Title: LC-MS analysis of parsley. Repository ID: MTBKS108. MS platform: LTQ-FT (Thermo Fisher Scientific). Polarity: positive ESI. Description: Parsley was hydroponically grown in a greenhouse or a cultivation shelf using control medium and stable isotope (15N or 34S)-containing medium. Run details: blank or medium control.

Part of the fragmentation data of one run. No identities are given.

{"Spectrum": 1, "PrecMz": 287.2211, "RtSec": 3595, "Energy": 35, "peak_list": [[92.986, 24], [99.095, 35], [110.936, 94], [122.969, 66], [133.090, 27], [135.052, 26], [147.049, 36], [148.942, 85], [163.069, 49], [164.810, 54], [173.051, 42], [174.882, 264], [177.014, 31], [187.032, 53], [199.216, 81], [204.159, 20], [213.113, 115], [222.958, 82], [225.061, 115], [228.948, 70], [229.998, 40], [231.105, 99], [241.194, 44], [244.952, 23], [245.946, 28], [251.233, 79], [255.236, 251], [257.088, 32], [259.224, 27], [269.163, 1000], [270.019, 38], [271.013, 39]]}

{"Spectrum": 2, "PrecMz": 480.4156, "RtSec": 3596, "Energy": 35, "peak_list": [[140.972, 102], [148.029, 28], [185.047, 41], [222.051, 59], [223.095, 75], [241.148, 54], [242.110, 50], [246.172, 51], [267.098, 41], [295.114, 63], [305.262, 101], [321.208, 33], [324.232, 54], [349.886, 29], [364.443, 100], [365.189, 135], [367.347, 48], [377.428, 105], [380.299, 85], [393.125, 72], [406.693, 139], [408.028, 117], [410.143, 34], [417.390, 37], [418.081, 195], [436.355, 37], [438.963, 128], [439.818, 72], [440.812, 42], [444.764, 700], [448.910, 55], [461.420, 119], [462.368, 1000], [463.288, 495]]}

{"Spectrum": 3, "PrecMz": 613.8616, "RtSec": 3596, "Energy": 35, "peak_list": [[195.155, 95], [237.298, 115], [249.218, 194], [305.188, 211], [323.169, 96], [342.417, 116], [347.214, 219], [353.035, 387], [367.341, 162], [379.700, 95], [411.347, 151], [413.224, 117], [426.132, 144], [442.049, 204], [448.182, 111], [453.350, 135], [493.135, 223], [495.280, 380], [515.035, 254], [523.328, 274], [525.056, 519], [546.709, 244], [553.290, 663], [555.555, 378], [578.245, 194], [579.291, 141], [595.724, 1000], [596.582, 326]]}

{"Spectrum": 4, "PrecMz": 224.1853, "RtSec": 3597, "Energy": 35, "peak_list": [[178.047, 20], [182.849, 1000], [200.926, 48], [207.089, 943], [208.099, 346], [209.921, 36]]}

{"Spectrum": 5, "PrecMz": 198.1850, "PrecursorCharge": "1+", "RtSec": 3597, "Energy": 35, "peak_list": [[66.953, 159], [71.933, 166], [78.949, 179], [80.918, 472], [82.905, 963], [84.116, 27], [86.034, 144], [88.003, 35], [90.866, 32], [93.009, 370], [95.025, 626], [96.041, 89], [97.002, 1000], [99.967, 317], [107.007, 467], [109.025, 112], [110.086, 132], [110.959, 348], [114.011, 333], [121.052, 561], [124.003, 83], [125.085, 247], [128.104, 287], [135.100, 117], [136.913, 39], [138.099, 60], [139.014, 62], [140.152, 33], [142.135, 103], [151.954, 39], [154.202, 31], [156.857, 39], [163.083, 182], [180.096, 325], [181.151, 120]]}

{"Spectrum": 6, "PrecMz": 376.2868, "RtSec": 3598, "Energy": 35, "peak_list": [[122.871, 194], [141.081, 71], [145.187, 48], [168.905, 219], [176.993, 54], [198.060, 68], [207.230, 42], [215.062, 122], [229.931, 102], [237.170, 61], [255.078, 54], [263.154, 54], [289.314, 60], [292.092, 71], [293.272, 96], [294.256, 48], [299.032, 270], [303.365, 99], [313.301, 122], [315.072, 78], [317.186, 297], [319.072, 216], [320.236, 84], [322.978, 83], [331.095, 89], [332.173, 57], [333.941, 50], [334.853, 260], [340.249, 75], [340.915, 750], [344.044, 65], [345.073, 114], [350.179, 110], [352.783, 95], [358.192, 1000], [359.113, 988]]}

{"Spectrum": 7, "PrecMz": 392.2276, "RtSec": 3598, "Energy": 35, "peak_list": [[112.957, 21], [115.084, 45], [121.134, 35], [123.003, 63], [139.073, 105], [142.995, 40], [148.892, 1000], [149.939, 558], [154.945, 24], [167.042, 367], [168.002, 80], [168.994, 22], [171.096, 30], [182.970, 23], [197.160, 22], [258.265, 39], [260.279, 56], [261.318, 125], [278.772, 263], [279.833, 351], [318.030, 28], [321.277, 34], [327.191, 30], [328.875, 53], [333.276, 87], [340.996, 27], [341.774, 22], [343.357, 71], [346.859, 32], [353.018, 21], [355.866, 41], [356.684, 22], [361.001, 68], [373.176, 21], [374.206, 314], [375.133, 205]]}

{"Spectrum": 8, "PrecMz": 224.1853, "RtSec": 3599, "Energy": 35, "peak_list": [[97.901, 22], [165.061, 25], [182.865, 1000], [206.138, 55], [207.100, 951], [207.988, 331], [210.052, 34]]}

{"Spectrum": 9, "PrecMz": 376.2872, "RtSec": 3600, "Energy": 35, "peak_list": [[119.159, 58], [124.110, 62], [155.139, 315], [157.009, 137], [167.114, 76], [169.167, 126], [183.234, 73], [189.015, 103], [212.932, 120], [222.181, 89], [222.965, 169], [243.215, 95], [244.999, 90], [251.241, 96], [265.324, 273], [269.049, 78], [273.115, 87], [273.979, 52], [276.121, 76], [281.204, 59], [290.047, 48], [302.239, 84], [308.702, 102], [309.341, 116], [312.846, 135], [325.031, 245], [326.786, 200], [330.232, 122], [333.057, 70], [334.735, 207], [341.358, 275], [344.835, 141], [356.143, 49], [358.155, 576], [359.212, 1000], [360.800, 117]]}

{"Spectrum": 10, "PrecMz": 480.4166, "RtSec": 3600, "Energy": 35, "peak_list": [[151.040, 165], [155.125, 222], [175.129, 62], [185.103, 151], [235.057, 85], [247.733, 240], [258.003, 91], [275.212, 80], [280.205, 180], [293.034, 106], [331.101, 79], [333.062, 160], [341.386, 217], [363.967, 140], [388.206, 202], [390.804, 70], [392.262, 80], [393.115, 99], [406.752, 70], [414.226, 128], [416.971, 119], [420.089, 315], [422.423, 403], [423.520, 376], [431.185, 140], [434.216, 116], [435.272, 308], [436.162, 75], [438.656, 376], [442.725, 65], [444.049, 171], [445.428, 263], [460.411, 91], [462.088, 803], [462.864, 1000], [463.955, 91]]}

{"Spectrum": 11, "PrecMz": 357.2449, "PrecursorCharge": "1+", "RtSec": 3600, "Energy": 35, "peak_list": [[132.886, 21], [144.029, 22], [167.085, 22], [212.045, 34], [229.080, 81], [245.223, 21], [248.231, 37], [257.105, 85], [271.228, 32], [282.206, 26], [299.177, 57], [301.257, 25], [309.903, 38], [313.067, 77], [315.329, 63], [317.823, 62], [323.261, 243], [324.113, 81], [341.200, 1000], [342.049, 31], [349.895, 82]]}

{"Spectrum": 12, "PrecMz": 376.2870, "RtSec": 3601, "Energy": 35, "peak_list": [[120.910, 68], [125.904, 32], [161.151, 24], [165.111, 94], [171.042, 31], [172.990, 52], [183.180, 56], [197.066, 34], [203.139, 45], [217.134, 29], [225.008, 43], [231.035, 27], [234.256, 27], [244.227, 42], [261.081, 99], [270.947, 27], [284.969, 42], [291.191, 42], [292.982, 77], [300.716, 57], [305.670, 44], [313.009, 90], [317.996, 37], [322.802, 76], [326.972, 113], [328.261, 32], [329.934, 69], [330.981, 167], [335.048, 44], [340.291, 104], [341.171, 410], [348.251, 34], [358.209, 1000], [359.204, 395], [360.969, 49], [367.251, 35]]}

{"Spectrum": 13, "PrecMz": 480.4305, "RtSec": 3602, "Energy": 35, "peak_list": [[141.175, 78], [221.249, 74], [237.846, 57], [251.043, 143], [261.113, 192], [277.942, 86], [293.274, 98], [295.233, 165], [299.255, 114], [303.066, 73], [308.298, 88], [309.312, 88], [324.842, 59], [339.187, 161], [342.022, 68], [347.700, 73], [360.866, 78], [366.124, 61], [379.378, 101], [380.445, 164], [381.446, 131], [385.451, 118], [391.349, 85], [393.378, 101], [420.108, 72], [421.119, 94], [422.305, 94], [423.286, 111], [424.150, 432], [434.248, 145], [435.439, 126], [436.425, 222], [437.272, 157], [445.277, 285], [451.542, 69], [462.223, 1000]]}

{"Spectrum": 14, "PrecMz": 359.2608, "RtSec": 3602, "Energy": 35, "peak_list": [[169.040, 23], [196.812, 47], [209.179, 26], [211.121, 29], [213.161, 23], [215.005, 27], [220.880, 36], [271.248, 38], [285.031, 26], [296.282, 31], [313.202, 118], [318.078, 61], [323.283, 278], [331.102, 38], [341.314, 1000], [342.183, 46], [347.048, 30]]}

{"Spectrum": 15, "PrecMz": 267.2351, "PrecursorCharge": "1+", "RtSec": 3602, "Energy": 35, "peak_list": [[80.999, 47], [82.992, 119], [108.900, 64], [111.125, 32], [119.115, 43], [122.956, 194], [124.941, 28], [137.101, 135], [139.094, 79], [148.978, 81], [151.088, 96], [154.954, 33], [165.190, 65], [166.953, 37], [169.040, 243], [171.043, 39], [179.132, 80], [181.160, 42], [185.077, 41], [203.159, 35], [206.941, 67], [209.098, 346], [211.189, 125], [213.090, 78], [221.088, 28], [223.004, 44], [225.260, 117], [226.111, 32], [231.145, 151], [234.831, 81], [239.121, 99], [249.101, 1000], [250.090, 222], [251.007, 138], [258.056, 28], [258.895, 83]]}

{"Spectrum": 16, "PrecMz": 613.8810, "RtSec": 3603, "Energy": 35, "peak_list": [[221.172, 501], [235.149, 265], [249.245, 131], [283.292, 145], [288.220, 217], [351.109, 250], [358.058, 130], [383.185, 281], [390.904, 537], [440.074, 326], [441.101, 215], [482.280, 230], [492.196, 485], [493.451, 531], [535.042, 160], [537.528, 244], [549.978, 251], [555.432, 266], [567.451, 402], [569.719, 145], [573.192, 273], [595.090, 579], [595.748, 1000]]}

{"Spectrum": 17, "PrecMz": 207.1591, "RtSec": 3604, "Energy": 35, "peak_list": [[88.906, 245], [106.967, 31], [118.966, 23], [133.026, 494], [144.976, 299], [151.056, 1000], [179.103, 24], [189.017, 79], [191.098, 35]]}

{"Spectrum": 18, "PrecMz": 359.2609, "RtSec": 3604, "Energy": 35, "peak_list": [[134.919, 26], [177.176, 55], [179.095, 71], [216.245, 21], [243.047, 27], [247.205, 31], [251.204, 54], [271.144, 71], [284.892, 28], [309.160, 29], [310.162, 28], [313.283, 52], [315.214, 40], [323.365, 262], [324.378, 39], [325.271, 34], [341.206, 1000], [342.181, 202]]}

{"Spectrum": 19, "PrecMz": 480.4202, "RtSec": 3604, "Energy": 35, "peak_list": [[152.837, 166], [169.066, 135], [171.007, 78], [230.978, 158], [241.248, 232], [265.176, 125], [267.265, 174], [280.996, 94], [292.331, 262], [298.674, 79], [311.221, 185], [325.137, 108], [327.717, 86], [331.013, 79], [337.087, 149], [342.729, 223], [349.302, 131], [355.187, 174], [376.237, 134], [393.292, 102], [395.185, 180], [402.978, 198], [418.135, 283], [420.322, 150], [421.846, 188], [423.158, 247], [434.477, 534], [437.682, 94], [445.166, 618], [458.192, 470], [460.101, 343], [462.150, 1000], [462.790, 353], [463.395, 484]]}

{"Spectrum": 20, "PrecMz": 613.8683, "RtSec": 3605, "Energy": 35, "peak_list": [[197.214, 81], [208.943, 219], [237.047, 302], [240.049, 155], [244.966, 309], [276.874, 377], [280.872, 314], [321.274, 130], [351.305, 218], [355.040, 224], [359.045, 102], [360.374, 185], [366.216, 334], [369.122, 207], [385.054, 197], [393.101, 71], [408.956, 187], [422.222, 303], [447.492, 145], [453.376, 150], [480.428, 366], [507.494, 153], [509.071, 290], [511.210, 535], [542.471, 204], [553.200, 257], [566.981, 187], [567.794, 225], [578.575, 278], [595.039, 1000], [604.506, 239]]}

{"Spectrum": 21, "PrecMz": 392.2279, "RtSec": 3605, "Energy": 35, "peak_list": [[136.921, 29], [140.929, 38], [142.998, 23], [148.970, 1000], [150.016, 379], [167.000, 224], [168.011, 222], [192.989, 88], [203.203, 21], [227.121, 21], [231.080, 25], [237.161, 26], [241.154, 21], [243.114, 41], [279.287, 227], [280.063, 149], [304.250, 22], [315.312, 25], [316.929, 55], [330.390, 20], [332.725, 43], [343.230, 48], [346.088, 32], [356.021, 41], [357.128, 114], [374.353, 309], [375.151, 128], [383.967, 71]]}

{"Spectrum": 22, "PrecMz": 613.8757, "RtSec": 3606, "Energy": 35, "peak_list": [[207.002, 211], [252.080, 127], [267.175, 366], [267.976, 526], [286.138, 506], [292.975, 297], [298.351, 332], [347.146, 280], [353.433, 116], [365.109, 159], [399.158, 152], [413.054, 139], [419.284, 163], [425.353, 832], [465.475, 151], [468.407, 160], [481.453, 901], [523.390, 317], [525.439, 80], [536.371, 127], [540.131, 338], [553.132, 161], [555.733, 92], [567.577, 1000], [576.884, 146], [586.798, 140], [590.381, 147]]}

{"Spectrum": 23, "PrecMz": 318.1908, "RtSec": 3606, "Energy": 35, "peak_list": [[98.953, 53], [101.059, 110], [107.060, 23], [113.011, 105], [126.926, 22], [137.061, 43], [152.854, 37], [165.051, 51], [169.021, 52], [179.207, 27], [183.200, 66], [185.013, 45], [205.183, 25], [207.197, 99], [221.105, 31], [230.003, 24], [241.031, 27], [243.152, 26], [260.240, 28], [261.084, 37], [262.300, 81], [265.026, 42], [267.057, 32], [268.824, 79], [272.831, 42], [277.076, 31], [282.177, 56], [283.066, 213], [287.199, 78], [300.313, 401], [300.938, 1000]]}

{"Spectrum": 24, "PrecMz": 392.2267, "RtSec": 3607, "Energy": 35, "peak_list": [[142.961, 22], [149.048, 1000], [149.957, 286], [152.955, 28], [155.085, 22], [166.959, 186], [167.896, 61], [260.191, 39], [261.319, 40], [261.933, 24], [278.985, 190], [279.948, 166], [303.887, 46], [328.140, 25], [329.165, 47], [331.278, 20], [356.743, 45], [368.310, 20], [374.408, 146], [375.228, 54]]}

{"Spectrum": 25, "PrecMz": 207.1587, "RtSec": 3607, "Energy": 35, "peak_list": [[89.007, 191], [133.088, 497], [145.081, 364], [149.095, 32], [151.012, 1000], [166.031, 28], [178.950, 49], [189.091, 127], [191.053, 44]]}

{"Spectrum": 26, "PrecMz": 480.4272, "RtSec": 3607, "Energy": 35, "peak_list": [[144.854, 124], [168.044, 94], [171.091, 323], [186.933, 70], [208.972, 84], [220.085, 169], [237.300, 117], [251.054, 350], [267.145, 70], [308.316, 111], [315.177, 170], [320.242, 106], [323.094, 192], [335.366, 82], [344.088, 148], [349.239, 100], [353.070, 104], [364.313, 535], [365.029, 128], [379.017, 94], [382.191, 80], [384.005, 98], [393.112, 275], [402.856, 164], [405.145, 185], [411.432, 82], [419.320, 70], [421.080, 188], [423.219, 202], [436.240, 101], [437.117, 94], [438.232, 72], [451.292, 109], [462.480, 1000], [463.200, 395], [471.011, 70]]}

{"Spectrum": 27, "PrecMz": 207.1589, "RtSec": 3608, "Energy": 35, "peak_list": [[88.974, 255], [123.068, 21], [132.940, 505], [145.086, 319], [150.996, 1000], [179.141, 20], [189.053, 88], [190.919, 22], [191.996, 21]]}

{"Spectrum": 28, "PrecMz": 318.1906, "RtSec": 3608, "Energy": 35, "peak_list": [[92.888, 20], [95.050, 30], [97.073, 29], [99.001, 40], [100.974, 30], [112.883, 29], [123.017, 39], [124.954, 35], [135.008, 27], [136.892, 49], [141.062, 34], [156.826, 68], [168.951, 50], [183.112, 32], [203.178, 34], [213.059, 29], [226.174, 22], [241.094, 69], [242.736, 21], [254.937, 43], [258.072, 53], [261.128, 20], [265.295, 20], [269.045, 56], [272.107, 65], [276.975, 66], [282.988, 365], [286.944, 29], [300.244, 482], [301.012, 1000]]}

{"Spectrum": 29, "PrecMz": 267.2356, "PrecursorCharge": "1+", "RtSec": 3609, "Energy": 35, "peak_list": [[95.014, 72], [97.062, 62], [108.904, 35], [120.881, 31], [122.986, 109], [125.072, 24], [133.138, 23], [137.095, 45], [148.827, 43], [152.921, 41], [155.094, 27], [165.186, 47], [167.076, 24], [168.915, 121], [178.946, 21], [185.120, 21], [189.180, 38], [205.193, 64], [207.190, 98], [209.025, 235], [210.803, 43], [221.096, 75], [225.223, 92], [231.201, 63], [235.055, 80], [239.240, 78], [249.181, 1000], [250.159, 166], [251.091, 97]]}

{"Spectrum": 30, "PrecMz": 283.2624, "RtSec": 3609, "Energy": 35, "peak_list": [[92.907, 41], [94.929, 278], [107.142, 38], [109.035, 135], [111.079, 40], [121.011, 70], [123.082, 140], [135.088, 76], [140.983, 38], [149.133, 106], [151.123, 31], [153.041, 34], [155.136, 65], [163.194, 81], [164.957, 47], [177.159, 56], [180.979, 41], [188.988, 35], [191.026, 61], [195.134, 55], [197.138, 36], [209.056, 131], [211.058, 74], [213.018, 28], [218.997, 28], [223.152, 73], [225.172, 50], [227.015, 65], [229.150, 28], [237.083, 72], [239.068, 94], [242.101, 33], [247.245, 411], [253.058, 63], [265.231, 1000], [267.044, 88]]}

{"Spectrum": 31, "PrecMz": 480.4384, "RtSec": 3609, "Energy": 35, "peak_list": [[145.962, 89], [150.002, 61], [156.919, 107], [165.081, 57], [180.826, 98], [222.124, 82], [257.196, 87], [281.306, 86], [297.261, 72], [306.881, 68], [311.212, 146], [318.846, 126], [325.014, 47], [333.190, 86], [349.323, 62], [361.077, 117], [362.844, 152], [364.252, 43], [365.982, 47], [374.266, 62], [381.471, 105], [389.159, 58], [407.825, 131], [409.038, 54], [415.252, 47], [416.995, 111], [420.091, 319], [421.193, 262], [423.195, 75], [425.463, 118], [436.107, 47], [444.036, 237], [445.168, 315], [462.213, 1000], [463.181, 148], [469.652, 65]]}

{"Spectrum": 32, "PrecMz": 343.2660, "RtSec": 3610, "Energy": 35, "peak_list": [[255.066, 22], [307.174, 29], [325.239, 1000]]}

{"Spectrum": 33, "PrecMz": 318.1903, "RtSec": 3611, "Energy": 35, "peak_list": [[94.980, 37], [97.076, 44], [98.974, 56], [108.985, 44], [113.038, 38], [122.974, 23], [135.022, 28], [141.160, 44], [147.156, 26], [156.923, 139], [160.208, 24], [161.196, 21], [165.207, 36], [168.868, 37], [183.052, 110], [206.995, 32], [226.915, 23], [250.976, 22], [258.015, 45], [260.965, 41], [268.946, 51], [272.164, 25], [273.136, 66], [277.261, 40], [283.255, 143], [286.958, 99], [300.127, 323], [301.012, 1000]]}

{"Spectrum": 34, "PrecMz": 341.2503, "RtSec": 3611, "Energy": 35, "peak_list": [[120.942, 30], [209.143, 42], [247.101, 28], [253.211, 21], [283.320, 27], [295.160, 22], [305.128, 23], [323.206, 1000]]}

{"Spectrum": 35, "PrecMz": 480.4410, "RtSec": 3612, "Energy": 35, "peak_list": [[181.822, 183], [182.972, 147], [222.814, 80], [232.177, 80], [241.243, 101], [252.225, 74], [279.094, 58], [280.099, 76], [285.162, 62], [291.063, 56], [292.778, 49], [306.222, 44], [310.149, 46], [311.325, 98], [334.358, 58], [346.161, 130], [349.209, 84], [351.932, 141], [375.307, 49], [387.014, 40], [389.212, 83], [403.119, 74], [407.235, 164], [416.128, 190], [419.084, 143], [421.129, 149], [422.354, 247], [423.103, 276], [435.687, 297], [444.231, 102], [445.118, 105], [448.897, 61], [449.745, 157], [461.822, 427], [462.512, 1000], [463.240, 707]]}

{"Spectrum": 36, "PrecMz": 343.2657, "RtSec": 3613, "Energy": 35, "peak_list": [[307.200, 43], [325.263, 1000]]}

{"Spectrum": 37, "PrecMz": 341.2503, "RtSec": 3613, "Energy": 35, "peak_list": [[108.911, 29], [120.925, 29], [169.071, 20], [197.180, 21], [208.997, 27], [295.023, 26], [305.281, 36], [323.167, 1000]]}

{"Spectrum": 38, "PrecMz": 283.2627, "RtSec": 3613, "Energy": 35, "peak_list": [[81.000, 33], [94.975, 174], [97.111, 34], [109.036, 71], [112.886, 21], [120.959, 101], [123.096, 65], [128.936, 22], [132.968, 25], [135.046, 131], [137.020, 50], [140.896, 22], [149.129, 77], [151.024, 57], [155.169, 25], [163.116, 49], [165.109, 35], [167.030, 35], [168.889, 20], [177.190, 60], [181.208, 20], [184.986, 27], [191.198, 25], [199.189, 22], [207.203, 30], [209.185, 29], [213.175, 32], [225.127, 65], [229.051, 44], [237.020, 62], [241.058, 63], [241.972, 22], [247.211, 275], [255.034, 23], [265.168, 1000], [267.026, 61]]}

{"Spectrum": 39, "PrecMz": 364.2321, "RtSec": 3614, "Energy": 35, "peak_list": [[107.089, 24], [109.139, 40], [111.095, 31], [113.054, 28], [123.012, 59], [139.126, 83], [167.079, 31], [196.904, 50], [222.118, 74], [225.115, 67], [230.972, 26], [256.970, 35], [259.252, 94], [269.324, 53], [271.980, 26], [275.977, 119], [300.138, 61], [305.951, 35], [311.202, 42], [318.163, 55], [318.951, 22], [320.921, 33], [323.154, 65], [323.864, 50], [328.810, 183], [332.344, 24], [346.145, 1000], [347.004, 267]]}

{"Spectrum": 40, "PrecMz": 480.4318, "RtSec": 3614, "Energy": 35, "peak_list": [[139.036, 78], [166.924, 249], [173.087, 78], [185.008, 146], [213.100, 101], [222.162, 85], [276.912, 84], [281.303, 138], [296.161, 79], [312.188, 107], [330.157, 101], [349.176, 83], [360.780, 33], [363.185, 100], [366.340, 161], [378.216, 211], [379.422, 77], [381.948, 95], [393.829, 417], [398.143, 107], [407.307, 71], [416.419, 83], [420.264, 71], [423.197, 254], [434.163, 406], [435.308, 73], [439.127, 90], [444.546, 190], [448.856, 78], [461.481, 62], [462.238, 804], [462.976, 1000], [463.680, 341]]}
